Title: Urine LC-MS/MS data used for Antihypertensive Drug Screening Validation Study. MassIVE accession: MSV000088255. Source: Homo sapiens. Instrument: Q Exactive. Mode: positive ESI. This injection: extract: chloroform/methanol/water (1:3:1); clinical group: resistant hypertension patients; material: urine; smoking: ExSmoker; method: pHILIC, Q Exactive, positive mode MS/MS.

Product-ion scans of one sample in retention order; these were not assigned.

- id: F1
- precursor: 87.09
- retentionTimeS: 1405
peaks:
	53.0390 : 13
	58.0656 : 7
	70.0650 : 100
	87.0919 : 14

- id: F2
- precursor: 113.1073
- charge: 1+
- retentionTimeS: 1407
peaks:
	53.0389 : 9
	56.0497 : 4
	58.0655 : 11
	70.0649 : 100
	72.0810 : 11
	79.0544 : 3
	81.0571 : 3
	95.0609 : 6
	96.0808 : 59
	113.1068 : 30

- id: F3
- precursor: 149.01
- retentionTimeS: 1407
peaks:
	59.0493 : 3
	62.9293 : 45
	73.0649 : 7
	121.9667 : 9
	125.9975 : 100

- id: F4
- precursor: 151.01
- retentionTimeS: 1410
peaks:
	64.9274 : 58
	89.0595 : 5
	123.9649 : 6
	127.9956 : 100
	151.0114 : 15

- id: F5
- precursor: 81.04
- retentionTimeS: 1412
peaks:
	53.9978 : 29
	54.0343 : 100
	72.9614 : 3

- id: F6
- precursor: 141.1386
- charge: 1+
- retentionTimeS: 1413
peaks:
	55.0546 : 4
	70.0654 : 100
	72.0810 : 80
	78.0200 : 5
	79.0544 : 6
	84.0809 : 4
	86.0967 : 6
	95.0179 : 4
	95.0600 : 11
	96.0807 : 37
	97.0756 : 96
	98.0969 : 75
	111.0919 : 6
	112.0994 : 10
	124.1116 : 22
	141.1385 : 53

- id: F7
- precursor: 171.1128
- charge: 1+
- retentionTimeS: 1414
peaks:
	55.0543 : 8
	57.0574 : 10
	58.0655 : 3
	72.0447 : 24
	72.0804 : 4
	84.0810 : 10
	89.0707 : 9
	100.1115 : 3
	108.0805 : 8
	125.1078 : 100
	154.0867 : 4
	171.1135 : 89

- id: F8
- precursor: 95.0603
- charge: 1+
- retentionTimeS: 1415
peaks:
	53.9978 : 100
	54.0343 : 49
	95.0602 : 33

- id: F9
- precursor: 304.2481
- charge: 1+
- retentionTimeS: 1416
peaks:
	53.0027 : 6
	55.0547 : 13
	69.0699 : 90
	111.1174 : 100
	199.1682 : 14

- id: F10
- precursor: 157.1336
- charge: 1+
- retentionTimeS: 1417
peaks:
	56.9651 : 5
	58.0651 : 6
	70.0651 : 43
	72.0805 : 7
	88.0761 : 6
	96.0810 : 26
	113.1070 : 100
	114.0911 : 8
	157.1338 : 10

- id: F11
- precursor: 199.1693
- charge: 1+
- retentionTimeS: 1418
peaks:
	53.0027 : 14
	55.0547 : 17
	69.0700 : 100
	111.1164 : 76

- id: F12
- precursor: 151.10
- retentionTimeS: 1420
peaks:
	64.9274 : 56
	81.0447 : 3
	89.0595 : 4
	123.9649 : 4
	127.9956 : 100

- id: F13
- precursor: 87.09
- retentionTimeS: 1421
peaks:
	53.0390 : 11
	58.0655 : 4
	70.0649 : 100
	87.0918 : 17

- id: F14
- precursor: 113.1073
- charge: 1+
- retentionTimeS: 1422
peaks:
	58.0655 : 14
	70.0650 : 100
	72.0810 : 10
	79.0545 : 4
	81.0572 : 4
	94.0649 : 3
	95.0601 : 10
	96.0809 : 71
	113.1070 : 43

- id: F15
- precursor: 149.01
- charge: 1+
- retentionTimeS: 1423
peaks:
	62.9293 : 52
	121.9667 : 10
	125.9975 : 100
	149.0139 : 19

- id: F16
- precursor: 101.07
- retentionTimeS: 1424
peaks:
	59.0606 : 100
	60.0447 : 23
	67.9125 : 5
	101.0713 : 10

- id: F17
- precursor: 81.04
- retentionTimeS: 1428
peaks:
	53.9978 : 33
	54.0343 : 100

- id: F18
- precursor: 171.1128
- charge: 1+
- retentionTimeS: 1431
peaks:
	55.0547 : 9
	57.0578 : 8
	72.0445 : 24
	72.0805 : 3
	83.0858 : 3
	84.0810 : 5
	89.0708 : 11
	100.1125 : 5
	108.0805 : 10
	125.1076 : 100
	154.0850 : 4
	171.1133 : 91

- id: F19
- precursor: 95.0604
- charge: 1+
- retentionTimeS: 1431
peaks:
	53.9978 : 100
	54.0342 : 66
	68.0497 : 4
	95.0600 : 29

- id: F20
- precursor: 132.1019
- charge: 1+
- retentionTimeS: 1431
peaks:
	70.0651 : 60
	72.0810 : 16
	88.0754 : 100
	114.0912 : 36
	132.1024 : 51

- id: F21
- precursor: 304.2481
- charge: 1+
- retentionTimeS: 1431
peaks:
	53.0023 : 4
	55.0544 : 11
	69.0701 : 76
	111.1165 : 100
	199.1686 : 13

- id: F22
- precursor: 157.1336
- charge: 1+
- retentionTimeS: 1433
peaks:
	58.0655 : 6
	70.0651 : 44
	72.0810 : 6
	88.0753 : 5
	96.0810 : 22
	113.1070 : 100
	114.0910 : 8
	157.1333 : 10

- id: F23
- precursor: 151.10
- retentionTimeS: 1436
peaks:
	64.9274 : 56
	89.0595 : 7
	90.0158 : 3
	127.9955 : 100

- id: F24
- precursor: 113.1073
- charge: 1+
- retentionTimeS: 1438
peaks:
	56.0497 : 4
	58.0655 : 12
	70.0649 : 100
	72.0810 : 11
	95.0600 : 9
	96.0808 : 58
	113.1067 : 41

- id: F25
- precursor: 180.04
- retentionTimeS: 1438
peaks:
	56.9652 : 100
	97.9910 : 10
	116.0022 : 13

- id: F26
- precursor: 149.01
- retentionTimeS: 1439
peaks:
	62.9293 : 43
	121.9667 : 9
	125.9975 : 100
	149.0139 : 17

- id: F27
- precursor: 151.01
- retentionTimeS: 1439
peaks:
	64.9275 : 45
	89.0595 : 4
	123.9649 : 11
	127.9957 : 100
	151.0114 : 22
